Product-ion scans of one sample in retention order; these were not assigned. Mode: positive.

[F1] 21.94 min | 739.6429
95.084(0.10); 107.082(0.15); 109.103(0.27); 123.110(0.25); 135.115(0.09); 315.320(0.08); 327.332(0.07); 401.281(0.07); 415.245(0.08); 427.260(0.08)
436.142(0.09); 464.186(0.08); 479.322(0.08); 481.439(0.12); 528.404(0.08); 549.521(0.07); 631.579(0.42); 632.595(0.20); 633.560(0.09); 649.584(0.16)
650.592(0.08); 737.493(1.00)

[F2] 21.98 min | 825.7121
95.079(0.17); 97.094(0.09); 105.074(0.11); 107.088(0.21); 109.098(0.22); 123.115(0.13); 163.146(0.12); 367.332(0.09); 383.350(0.10); 463.435(0.09)
475.427(0.10); 534.508(0.09); 585.560(0.10); 681.639(0.42); 682.633(1.00); 683.639(0.27); 700.636(0.26); 735.681(0.12); 754.676(0.19); 755.668(0.12)
772.685(0.18); 808.716(0.11)

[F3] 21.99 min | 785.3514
281.099(0.15); 299.106(0.07); 306.825(0.05); 309.132(0.23); 317.133(0.05); 338.166(0.05); 347.194(0.05); 359.273(0.05); 366.261(0.05); 395.172(0.15)
397.119(0.05); 402.259(0.05); 403.237(0.06); 413.186(0.09); 424.200(0.07); 425.161(0.05); 453.310(0.05); 473.127(0.05); 510.240(0.06); 579.177(0.05)
681.320(0.05); 785.354(1.00)

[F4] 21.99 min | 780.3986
87.040(0.23); 130.083(0.21); 264.140(0.21); 271.270(0.23); 287.147(0.56); 309.128(0.22); 333.116(0.21); 344.307(0.22); 345.159(0.26); 346.157(0.24)
363.166(0.20); 373.187(0.73); 391.197(0.32); 419.132(0.19); 452.124(0.21); 460.233(0.42); 487.249(0.31); 546.255(0.25); 655.583(0.54); 659.312(0.23)
763.361(0.32); 780.398(1.00)

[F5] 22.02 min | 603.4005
98.091(0.49); 109.098(0.25); 133.079(0.20); 307.261(0.51); 308.263(0.22); 313.093(0.19); 314.085(0.23); 358.378(0.24); 370.220(0.20); 383.217(0.19)
395.290(0.18); 396.324(0.24); 442.321(0.58); 443.337(0.46); 463.301(0.18); 517.381(0.76); 549.252(0.19); 571.386(1.00); 572.386(0.51); 573.386(0.34)
587.292(0.20); 601.290(0.27)

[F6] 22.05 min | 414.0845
280.216(0.09); 283.260(0.15); 292.082(0.30); 294.092(0.13); 295.097(0.15); 297.277(0.13); 304.150(0.09); 310.065(0.12); 321.085(0.30); 326.075(0.75)
327.072(0.20); 338.064(0.12); 353.072(0.33); 354.069(0.74); 355.070(0.31); 374.379(0.11); 382.069(0.66); 398.174(0.10); 400.079(1.00); 401.067(0.39)
402.072(0.27); 412.334(0.10)

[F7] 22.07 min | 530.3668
114.051(0.35); 133.085(0.42); 267.080(0.28); 269.129(0.35); 273.174(0.29); 291.192(0.35); 311.255(0.31); 313.095(0.28); 316.055(0.42); 318.171(0.28)
342.231(0.60); 360.110(0.31); 369.154(0.28); 401.341(0.33); 435.683(0.30); 464.301(0.29); 483.336(0.30); 501.340(0.34); 507.159(0.31); 511.422(0.38)
527.388(0.37); 528.398(1.00)

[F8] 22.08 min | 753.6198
95.084(0.20); 105.064(0.11); 107.080(0.19); 109.102(0.50); 123.118(0.14); 147.117(0.13); 296.126(0.11); 299.275(0.11); 306.094(0.11); 333.230(0.11)
385.321(0.16); 453.368(0.19); 454.367(0.13); 564.478(0.11); 645.558(1.00); 646.553(0.86); 647.560(0.12); 663.558(0.36); 664.564(0.36); 682.576(0.11)
699.614(0.18); 751.520(0.15)

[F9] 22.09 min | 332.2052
91.045(0.43); 95.080(0.47); 97.064(0.35); 100.080(0.13); 107.090(0.19); 109.124(0.21); 110.104(0.15); 111.079(0.16); 115.073(1.00); 116.077(0.15)
121.110(0.17); 129.067(0.14); 130.080(0.16); 135.117(0.18); 253.215(0.18); 263.138(0.17); 278.210(0.23); 295.247(0.22); 297.173(0.15); 312.243(0.15)
315.194(0.36); 316.248(0.18)

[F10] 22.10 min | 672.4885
97.060(0.24); 130.048(0.16); 134.108(0.15); 157.125(0.23); 300.118(0.15); 307.253(0.19); 308.268(0.14); 313.729(0.15); 314.267(0.16); 326.097(0.18)
327.045(0.16); 355.065(0.20); 405.199(0.22); 425.316(0.16); 515.215(0.18); 525.152(0.23); 526.136(0.46); 526.275(0.16); 527.133(0.26); 528.141(0.30)
635.529(0.16); 672.482(1.00)

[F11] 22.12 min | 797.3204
281.098(0.70); 282.098(0.24); 309.099(0.09); 355.251(0.17); 361.084(0.09); 367.131(0.38); 368.138(0.35); 369.133(0.14); 407.255(0.09); 443.305(0.08)
453.164(0.21); 454.179(0.13); 478.767(0.08); 517.318(0.08); 540.193(0.11); 541.190(0.09); 625.219(0.10); 627.257(0.08); 679.327(0.08); 779.546(0.14)
782.533(0.08); 797.321(1.00)

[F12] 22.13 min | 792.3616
113.098(0.29); 130.048(0.25); 285.144(0.25); 327.134(0.71); 328.143(0.24); 345.146(0.57); 402.325(0.25); 409.182(0.27); 431.192(0.69); 454.292(0.25)
482.206(0.29); 483.059(0.26); 499.213(0.45); 517.229(0.31); 585.326(0.26); 586.249(0.24); 690.282(0.27); 715.561(0.29); 775.324(0.32); 776.154(0.26)
777.343(0.24); 792.363(1.00)

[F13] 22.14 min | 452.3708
91.049(0.09); 95.081(0.08); 105.067(0.13); 107.088(0.07); 121.094(0.05); 123.110(0.07); 283.188(0.04); 307.116(0.03); 363.290(0.07); 379.104(0.04)
381.313(1.00); 382.315(0.30); 399.325(0.51); 400.322(0.10); 400.439(0.04); 417.347(0.05); 420.205(0.04); 423.134(0.04); 432.327(0.05); 433.179(0.04)
450.286(0.05); 452.366(0.05)

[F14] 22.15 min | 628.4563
95.086(0.25); 97.064(0.12); 109.111(0.14); 115.080(0.12); 133.091(0.13); 157.119(0.12); 292.232(0.12); 307.256(0.20); 325.161(0.13); 329.191(0.16)
356.133(0.13); 362.081(0.12); 389.264(0.15); 411.126(0.12); 532.154(0.13); 547.701(0.14); 562.003(0.16); 575.438(0.12); 611.419(0.31); 612.395(0.17)
626.441(0.15); 628.458(1.00)

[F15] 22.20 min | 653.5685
91.052(0.37); 109.101(0.67); 119.081(0.39); 123.111(0.40); 131.079(0.48); 257.221(0.45); 273.267(0.74); 279.159(0.45); 296.096(0.56); 307.380(0.39)
330.257(0.46); 353.090(0.58); 355.342(0.39); 428.124(0.40); 433.276(0.69); 533.498(0.45); 536.134(0.38); 542.135(0.39); 563.519(1.00); 564.537(0.69)
623.428(0.45); 651.437(0.69)

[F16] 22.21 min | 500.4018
100.068(0.19); 102.070(0.06); 103.076(0.06); 110.058(0.12); 111.041(0.13); 154.081(0.13); 262.181(0.42); 282.276(0.30); 283.286(0.07); 312.288(0.06)
356.081(0.43); 356.320(0.95); 357.319(0.11); 373.337(0.14); 374.339(0.10); 482.393(0.99); 483.385(0.86); 484.381(0.28); 485.349(0.07); 498.220(0.06)
498.381(0.10); 500.395(1.00)

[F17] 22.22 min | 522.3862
119.031(0.01); 133.048(0.02); 268.184(0.01); 270.074(0.01); 271.065(0.02); 282.103(0.02); 288.084(0.10); 289.091(0.02); 306.243(0.01); 313.209(0.01)
317.112(0.01); 344.073(0.02); 347.170(0.01); 384.213(0.01); 404.118(0.02); 427.194(0.01); 452.226(0.01); 461.312(0.02); 480.227(0.01); 494.322(0.02)
520.180(0.10); 522.384(1.00)

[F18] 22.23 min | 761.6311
115.075(0.05); 253.137(0.07); 271.702(0.05); 292.194(0.05); 293.709(0.05); 356.348(0.06); 357.224(0.09); 381.240(0.08); 386.697(0.06); 403.237(0.05)
405.208(0.09); 425.221(0.05); 449.224(0.06); 451.260(0.06); 492.290(0.07); 623.482(0.06); 699.178(0.05); 710.429(0.08); 740.738(0.06); 744.635(0.06)
759.514(0.12); 761.625(1.00)

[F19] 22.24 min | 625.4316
109.099(0.54); 133.086(0.80); 273.200(0.35); 282.203(0.39); 289.131(0.47); 301.207(0.37); 307.265(1.00); 324.207(0.48); 343.200(0.39); 353.253(0.67)
372.212(0.54); 426.198(0.39); 498.257(0.35); 535.479(0.65); 538.318(0.38); 547.818(0.35); 569.347(0.35); 589.342(0.47); 610.229(0.47); 622.326(0.82)
623.286(0.54); 623.442(0.82)

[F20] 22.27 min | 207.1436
91.054(0.43); 92.051(0.18); 93.065(0.35); 95.061(0.10); 104.050(0.16); 104.997(0.10); 105.065(1.00); 107.054(0.23); 109.106(0.09); 121.067(0.19)
133.066(0.14); 137.052(0.23)

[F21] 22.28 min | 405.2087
106.081(0.05); 108.072(0.03); 130.069(0.04); 134.078(0.04); 182.051(0.03); 271.079(0.03); 274.097(0.06); 277.222(0.05); 292.120(0.04); 318.171(0.04)
331.181(0.03); 338.163(0.31); 344.221(0.06); 350.163(0.31); 351.094(0.05); 357.113(0.04); 369.240(0.10); 386.223(0.05); 397.267(0.04); 403.244(0.04)
403.401(0.06); 405.211(1.00)

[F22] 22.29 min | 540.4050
105.032(0.20); 117.085(0.39); 130.077(0.28); 147.116(0.37); 270.029(0.25); 286.097(0.28); 286.179(0.22); 292.102(0.29); 331.243(0.21); 336.110(0.32)
338.202(0.24); 346.129(0.21); 351.295(0.24); 366.165(1.00); 367.166(0.27); 426.206(0.21); 497.170(0.28); 523.378(0.27); 537.405(0.27); 538.243(0.30)
538.354(0.33); 540.407(0.58)

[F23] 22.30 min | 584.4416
118.055(0.40); 275.053(0.37); 278.692(0.33); 293.114(0.34); 304.176(0.42); 309.131(0.44); 311.181(1.00); 312.174(0.60); 327.041(0.33); 331.198(0.33)
339.218(0.34); 342.090(0.37); 351.236(0.44); 371.246(0.33); 390.298(0.35); 397.216(0.37); 412.266(0.33); 443.229(0.32); 456.370(0.33); 495.199(0.39)
565.330(0.51); 582.371(0.56)

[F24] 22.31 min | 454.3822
95.081(0.06); 105.105(0.04); 107.087(0.11); 109.098(0.06); 119.083(0.08); 160.122(0.04); 313.261(0.05); 365.318(0.26); 366.321(0.06); 382.321(0.06)
383.328(1.00); 384.334(0.31); 385.331(0.05); 399.316(0.07); 401.338(0.52); 402.349(0.15); 421.256(0.04); 436.310(0.04); 437.254(0.04); 437.360(0.08)
439.296(0.05); 452.261(0.05)

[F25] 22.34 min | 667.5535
91.051(0.27); 93.067(0.34); 107.084(0.22); 109.105(0.70); 117.088(0.24); 149.167(0.24); 260.107(0.17); 289.109(0.19); 292.083(0.17); 317.120(0.32)
322.175(0.20); 367.162(0.17); 375.240(0.18); 414.139(0.26); 459.337(0.38); 533.272(0.25); 577.502(1.00); 578.487(0.51); 595.480(0.23); 622.244(0.17)
629.463(0.17); 665.343(0.29)

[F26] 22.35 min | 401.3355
93.061(0.10); 96.067(0.11); 105.064(0.68); 106.028(0.19); 147.056(0.11); 157.106(0.11); 252.073(0.10); 287.120(0.10); 297.150(0.12); 315.165(1.00)
316.165(0.33); 327.172(0.49); 331.320(0.10); 365.327(0.21); 368.246(0.16); 382.358(0.20); 383.269(0.73); 384.312(0.22); 385.256(0.11); 385.330(0.13)
399.226(0.19); 399.329(0.44)

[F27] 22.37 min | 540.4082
99.080(0.18); 115.105(0.12); 117.085(0.26); 157.117(0.29); 158.112(0.15); 270.043(0.19); 292.056(0.21); 292.220(0.14); 293.135(0.12); 338.176(0.30)
350.258(0.13); 366.166(0.23); 387.236(0.13); 400.319(0.11); 426.108(0.22); 441.198(0.11); 505.381(0.13); 523.385(1.00); 524.393(0.27); 538.329(0.20)
538.437(0.16); 540.401(0.47)

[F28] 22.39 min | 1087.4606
104.107(0.11); 381.157(0.08); 459.257(0.08); 467.186(0.11); 468.211(0.06); 471.175(0.09); 496.338(0.28); 497.355(0.06); 518.330(0.19); 519.323(0.12)
553.226(0.14); 557.216(0.13); 558.221(0.07); 639.256(0.18); 640.266(0.07); 643.257(0.10); 725.300(0.12); 727.304(0.06); 811.322(0.06); 915.374(0.07)
1085.574(0.06); 1087.459(1.00)

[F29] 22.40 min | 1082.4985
104.103(0.23); 155.068(0.15); 295.121(0.10); 301.210(0.07); 327.138(0.06); 367.132(0.08); 431.190(0.08); 459.234(0.17); 467.184(0.09); 469.115(0.06)
496.337(0.33); 518.320(0.58); 519.307(0.07); 539.220(0.10); 603.299(0.08); 725.294(0.14); 729.290(0.15); 775.285(0.08); 811.329(0.12); 875.364(0.08)
1065.450(0.10); 1082.503(1.00)

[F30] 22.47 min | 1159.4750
155.069(0.04); 367.133(0.03); 453.175(0.05); 471.177(0.02); 539.209(0.05); 557.219(0.03); 625.246(0.06); 643.262(0.03); 711.280(0.05); 712.283(0.03)
729.293(0.04); 797.322(0.06); 815.334(0.03); 883.350(0.04); 901.362(0.03); 969.392(0.03); 1055.431(0.03); 1154.518(0.03); 1155.531(0.11); 1156.523(0.08)
1157.528(0.02); 1159.476(1.00)

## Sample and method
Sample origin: Bacteria (unidentified marine isolate)
Instrument: micrOTOF-Q II
Run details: insecticidal activity class: C; method: C18 reverse phase, ESI positive, micrOTOF-Q II; medium: A1 liquid medium; material: bacterial culture extract; extract: ethyl acetate
Dataset: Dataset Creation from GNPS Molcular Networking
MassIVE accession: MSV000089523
